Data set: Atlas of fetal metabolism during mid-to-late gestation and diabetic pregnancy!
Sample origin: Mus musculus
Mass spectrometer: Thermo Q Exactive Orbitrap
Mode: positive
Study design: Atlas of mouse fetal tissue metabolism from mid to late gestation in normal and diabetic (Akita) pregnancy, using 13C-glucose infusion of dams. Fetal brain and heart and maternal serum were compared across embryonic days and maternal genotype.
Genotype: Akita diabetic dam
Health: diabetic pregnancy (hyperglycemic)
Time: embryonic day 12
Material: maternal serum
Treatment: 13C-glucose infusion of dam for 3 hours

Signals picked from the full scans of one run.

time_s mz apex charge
650 429.0235 1.6e5 1
650 297.0557 1.3e5 1
650 266.9656 6.3e4 -
650 256.0294 6.3e4 1
650 407.0292 5.2e4 -
650 599.0553 3.5e4 -
650 214.9828 3.5e4 -
650 215.0516 3.1e4 -
650 283.9921 3.0e4 -
650 505.0064 2.9e4 -
650 408.0316 2.8e4 -
650 274.0398 2.7e4 -
650 600.0586 2.4e4 -
650 621.0366 2.2e4 -
650 288.9475 2.1e4 -
650 444.9981 2.0e4 -
650 269.9757 1.4e4 -
650 235.0025 9.0e3 -
653 213.1202 3.6e4 -
653 133.0907 1.9e4 -
653 278.0111 1.3e4 -
653 539.1188 1.1e4 -
657 347.1047 5.6e4 1
657 70.0657 2.0e4 -
657 239.0041 1.2e4 -
657 561.1136 8.1e3 -
657 448.0845 7.9e3 -
657 133.0851 6.8e3 -
660 344.1837 6.6e4 1
660 177.0866 4.0e4 -
660 136.1069 3.2e4 -
660 357.2482 1.4e4 -
660 467.0641 1.4e4 -
660 447.1555 1.1e4 -
660 347.0924 9.8e3 -
660 463.1324 9.3e3 -
664 155.0787 2.7e5 1
664 133.0560 7.6e4 -
664 133.0798 7.3e4 1
664 133.1133 6.5e4 -
664 177.0606 4.6e4 -
664 134.0941 4.4e4 -
664 163.1073 4.2e4 -
664 265.1860 3.2e4 -
664 133.1389 2.4e4 -
664 171.0528 2.1e4 -
664 116.0376 2.0e4 -
664 133.1011 2.0e4 -
664 116.0839 1.9e4 -
664 116.0567 1.7e4 -
664 253.0550 1.6e4 -
664 369.0866 1.6e4 -
664 275.0366 1.4e4 -
664 133.1178 1.3e4 -
664 115.0540 8.1e3 -
664 204.1337 7.9e3 -
664 196.0926 7.8e3 -
664 211.0740 6.2e3 -
664 186.1234 4.7e3 -
667 218.1492 1.6e4 -
667 217.0528 7.5e3 -
667 145.0492 4.5e3 -
667 139.0751 3.7e3 -
671 334.9738 1.7e4 -
671 258.9792 1.4e4 -
671 356.9555 8.9e3 -
674 188.1752 4.1e3 -
678 189.1342 1.7e5 1
678 523.9962 1.6e4 -
678 181.1218 4.8e3 -
678 527.9551 4.5e3 -
678 229.1539 4.0e3 -
681 161.1502 4.0e4 -
681 161.1041 2.6e4 -
681 144.1016 2.4e4 -
681 161.1336 2.1e4 -
681 404.1736 1.8e4 -
681 375.1359 1.4e4 -
681 205.1178 1.2e4 -
681 161.1370 9.9e3 -
681 116.1070 7.7e3 -
681 245.0842 7.7e3 -
681 115.0755 6.7e3 -
681 215.1572 4.6e3 -
681 299.9930 4.4e3 -
681 174.1484 4.0e3 -
685 183.1100 1.5e5 1
685 372.2148 4.9e4 -
685 205.0919 4.5e4 -
685 281.0863 3.7e4 -
685 162.1252 2.9e4 -
685 303.0680 1.6e4 -
685 199.0838 9.8e3 -
685 410.0296 8.1e3 -
685 492.9866 7.0e3 -
685 219.9825 6.4e3 -
685 212.1368 6.4e3 -
685 223.0897 6.3e3 -
685 188.1389 6.1e3 -
685 359.0631 5.8e3 -
685 359.0296 5.3e3 -
685 330.0718 5.1e3 -
685 310.9293 4.8e3 -
685 239.1483 4.4e3 -
685 95.0607 3.6e3 -
688 161.1818 2.4e4 -
688 161.1145 1.1e4 -
688 212.0743 8.6e3 -
688 212.0524 7.1e3 -
688 177.1276 6.6e3 -
688 236.1120 6.5e3 -
688 253.1791 5.2e3 -
688 151.0863 4.7e3 -
688 201.1229 4.6e3 -
688 173.1362 4.4e3 -
688 108.0809 4.1e3 -
688 182.0930 3.8e3 -
692 250.0373 2.3e4 -
692 261.1201 1.6e4 -
692 202.0681 1.4e4 -
692 236.0724 1.1e4 -
692 201.9722 9.7e3 -
692 203.0521 8.9e3 -
692 391.9593 8.5e3 -
692 142.9384 8.3e3 -
692 272.0191 6.1e3 -
692 375.0071 5.5e3 -
692 351.9359 5.1e3 -
692 250.9935 5.0e3 -
692 202.1067 4.9e3 -
692 197.1531 4.7e3 -
692 89.0713 4.3e3 -
692 180.1013 4.1e3 -
692 150.0264 3.8e3 -
695 220.9247 3.5e4 -
695 193.0943 3.4e4 -
695 212.0105 1.6e4 -
695 297.9599 9.0e3 -
695 212.0326 6.7e3 -
695 212.1172 6.5e3 -
695 178.0992 5.4e3 -
695 236.8984 5.2e3 -
695 117.1386 4.9e3 -
695 319.1595 4.9e3 -
695 187.0961 4.9e3 -
695 346.9807 4.7e3 -
695 276.9197 4.4e3 -
695 212.1639 4.4e3 -
695 127.0753 4.1e3 -
695 187.1325 4.0e3 -
695 140.9588 3.9e3 -
699 142.9478 1.2e5 -
699 128.9534 5.0e4 -
699 164.9297 4.6e4 -
699 198.9429 1.9e4 -
699 158.9217 1.7e4 -
699 122.0062 1.4e4 -
699 160.1076 1.3e4 -
699 240.9242 1.3e4 -
699 262.9060 1.3e4 -
699 197.0164 1.2e4 -
699 120.9722 1.2e4 -
699 180.9034 1.2e4 -
699 203.1499 9.5e3 -
699 223.9538 9.4e3 -
699 186.9436 9.1e3 -
699 300.8905 9.0e3 -
699 186.9115 8.9e3 -
699 242.9064 8.3e3 -
699 242.9985 8.1e3 -
699 375.9366 7.7e3 -
699 322.9088 7.5e3 -
699 324.8978 6.5e3 -
699 274.9931 6.4e3 -
699 166.9746 6.2e3 -
699 185.1533 6.0e3 -
699 273.9592 6.0e3 -
699 402.8744 5.8e3 -
699 177.0543 5.8e3 -
699 171.1728 5.5e3 -
699 163.0323 5.5e3 -
699 183.9742 4.9e3 -
699 149.0594 4.7e3 -
699 172.1691 4.7e3 -
699 251.9773 4.4e3 -
699 173.1532 3.8e3 -
702 144.9271 2.9e4 -
702 203.0061 2.1e4 -
702 256.0581 1.8e4 -
702 168.9456 1.8e4 -
702 354.0349 1.0e4 -
702 238.0914 1.0e4 -
702 400.8859 9.6e3 -
702 209.0682 8.8e3 -
702 413.1174 8.3e3 -
702 198.0005 7.5e3 -
702 380.8927 7.4e3 -
702 318.9376 6.8e3 -
702 313.9821 6.6e3 -
702 275.0903 5.7e3 -
702 184.9196 5.3e3 -
702 207.1237 5.1e3 -
702 244.9320 5.1e3 -
702 198.1119 5.0e3 -
702 113.0710 4.1e3 -
706 166.0458 5.4e3 -
709 284.1959 9.7e4 1
709 147.0628 3.1e4 -
709 325.1592 1.7e4 -
709 216.1702 1.5e4 -
709 307.0762 1.0e4 -
709 166.0641 8.1e3 -
713 84.0808 3.7e4 -
713 231.0685 3.3e4 -
713 137.0282 1.2e4 -
713 137.0881 9.7e3 -
713 167.0811 9.5e3 -
716 428.2739 2.5e4 -
716 388.1883 2.1e4 -
716 345.0475 1.9e4 -
716 311.0343 1.6e4 -
716 339.2630 1.2e4 -
716 327.3356 9.9e3 -
720 147.1610 3.4e5 -
720 147.0665 3.2e5 1
720 257.1521 3.0e5 1
720 289.0524 5.6e4 -
720 477.1490 1.3e4 -
723 147.0944 3.9e5 1
723 191.0761 3.6e5 1
723 246.1803 1.3e5 1
723 147.1220 1.0e5 -
723 147.1279 7.7e4 -
723 435.1573 5.0e4 -
723 340.1887 4.4e4 -
723 361.1202 3.4e4 -
723 413.1754 3.1e4 -
723 204.1337 2.9e4 -
723 130.0711 2.6e4 -
723 130.0808 2.6e4 -
723 380.1806 2.3e4 -
723 347.0730 2.1e4 -
723 402.1628 1.9e4 -
723 555.1333 1.8e4 -
723 225.0895 1.7e4 -
723 559.2676 1.7e4 -
723 235.1684 1.4e4 -
723 128.0704 1.4e4 -
723 169.0719 1.3e4 -
723 353.1547 1.2e4 -
723 170.0911 1.1e4 -
723 397.1902 1.1e4 -
726 148.1095 3.9e5 1
726 191.1020 3.2e5 1
726 337.1807 2.2e5 1
726 84.0811 2.2e5 -
726 185.0681 2.1e5 -
726 129.1020 1.7e5 1
726 359.1627 9.0e4 1
726 267.0706 7.7e4 -
726 461.2913 5.9e4 1
726 475.1677 4.7e4 -
726 413.1627 4.6e4 -
726 317.2171 3.3e4 -
726 609.3847 2.6e4 -
726 629.3776 2.3e4 -
726 581.2492 2.2e4 -
726 74.0236 2.1e4 -
726 527.2492 2.0e4 -
726 187.0663 1.8e4 -
726 335.1855 1.8e4 -
726 505.2685 1.6e4 -
726 273.0674 1.5e4 -
726 153.1270 1.5e4 -
726 101.1075 1.5e4 -
726 457.1393 1.5e4 -
726 511.1522 1.4e4 -
726 139.1114 1.2e4 -
726 131.0831 1.2e4 -
726 576.0826 1.1e4 -
726 160.1328 1.1e4 -
726 305.0263 1.0e4 -
730 147.1184 3.6e5 -
730 147.1173 2.5e5 -
730 147.1358 1.3e5 -
730 147.1026 9.9e4 -
730 315.1866 7.5e4 -
730 207.0500 5.0e4 -
730 212.0132 4.7e4 -
730 212.0588 3.6e4 -
730 148.0950 3.6e4 -
730 130.0690 3.1e4 -
730 169.0360 2.6e4 -
730 112.0757 2.5e4 -
730 130.1248 2.4e4 -
730 447.0318 2.4e4 -
730 607.3956 2.3e4 -
730 337.1685 2.3e4 -
730 463.2796 2.0e4 -
730 351.0443 2.0e4 -
730 391.1838 1.7e4 -
730 331.1726 1.5e4 -
730 375.1366 1.4e4 -
730 515.1598 1.4e4 -
730 212.0799 1.3e4 -
730 317.1839 1.3e4 -
730 435.1445 1.2e4 -
733 147.1248 1.2e5 -
733 174.1232 7.5e4 -
733 212.1050 3.6e4 -
733 369.0547 3.3e4 -
733 483.2725 2.3e4 -
733 169.1524 1.6e4 -
733 452.3200 1.4e4 -
733 165.1131 1.2e4 -
733 431.0103 1.1e4 -
733 156.1016 1.1e4 -
733 416.0262 9.3e3 -
736 210.1081 3.8e4 -
736 173.1089 3.3e4 -
736 212.0854 2.8e4 -
736 207.0914 2.2e4 -
736 363.0451 2.2e4 -
736 285.0681 1.6e4 -
736 267.0582 1.2e4 -
740 251.1342 3.5e4 -
740 209.0741 3.2e4 -
740 469.0137 1.6e4 -
743 104.0707 3.0e5 -
743 261.1200 1.2e4 -
750 175.1496 6.3e4 -
750 175.1381 4.1e4 -
750 175.0985 3.3e4 -
750 175.0825 1.9e4 -
750 166.0859 1.0e4 -
750 174.1273 9.6e3 -
753 175.0943 3.4e5 1
753 175.1101 2.3e5 -
753 317.0585 3.0e4 -
753 343.2051 1.8e4 -
753 365.1870 1.7e4 -
753 169.1332 1.4e4 -
753 172.0964 1.4e4 -
753 236.9975 1.4e4 -
753 190.0494 1.3e4 -
753 277.1982 1.1e4 -
753 128.1068 8.5e3 -
757 349.2293 3.4e5 1
757 386.2053 3.4e5 1
757 219.0822 2.0e5 1
757 371.2111 2.0e5 1
757 158.0920 1.8e5 1
757 219.1081 1.3e5 -
757 70.0650 6.6e4 -
757 178.1285 6.6e4 -
757 213.0741 6.5e4 -
757 235.0558 3.3e4 -
757 176.1463 2.9e4 -
757 179.0632 2.7e4 -
757 253.0954 2.6e4 -
757 391.0512 2.3e4 -
757 408.1871 2.3e4 -
757 235.0974 2.1e4 -
757 223.0958 2.0e4 -
757 157.1081 1.6e4 -
757 87.0787 1.6e4 -
757 368.1946 1.4e4 -
757 375.0792 1.3e4 -
757 469.1879 1.3e4 -
757 389.1262 1.1e4 -
757 125.0378 1.0e4 -
757 220.1815 8.2e3 -
760 175.0566 4.1e5 1
760 175.1450 3.3e5 1
760 175.1113 3.0e5 -
760 175.1806 2.5e5 -
760 175.1248 1.7e5 -
760 175.1288 9.9e4 -
760 238.1140 6.5e4 -
760 295.0767 6.5e4 -
760 393.1928 4.5e4 -
760 130.0973 4.2e4 -
760 212.0134 4.0e4 -
760 179.0900 3.2e4 -
760 201.1153 2.9e4 -
760 237.0802 2.6e4 -
760 475.0374 1.9e4 -
760 177.1117 1.8e4 -
760 130.0497 1.5e4 -
760 73.0633 1.4e4 -
760 313.0742 1.3e4 -
760 373.0536 1.3e4 -
760 462.1445 1.1e4 -
760 256.1743 1.1e4 -
760 180.0738 1.1e4 -
760 401.2463 1.0e4 -
760 115.0754 1.0e4 -
760 191.1274 9.8e3 -
760 257.1679 9.5e3 -
760 144.1380 7.8e3 -
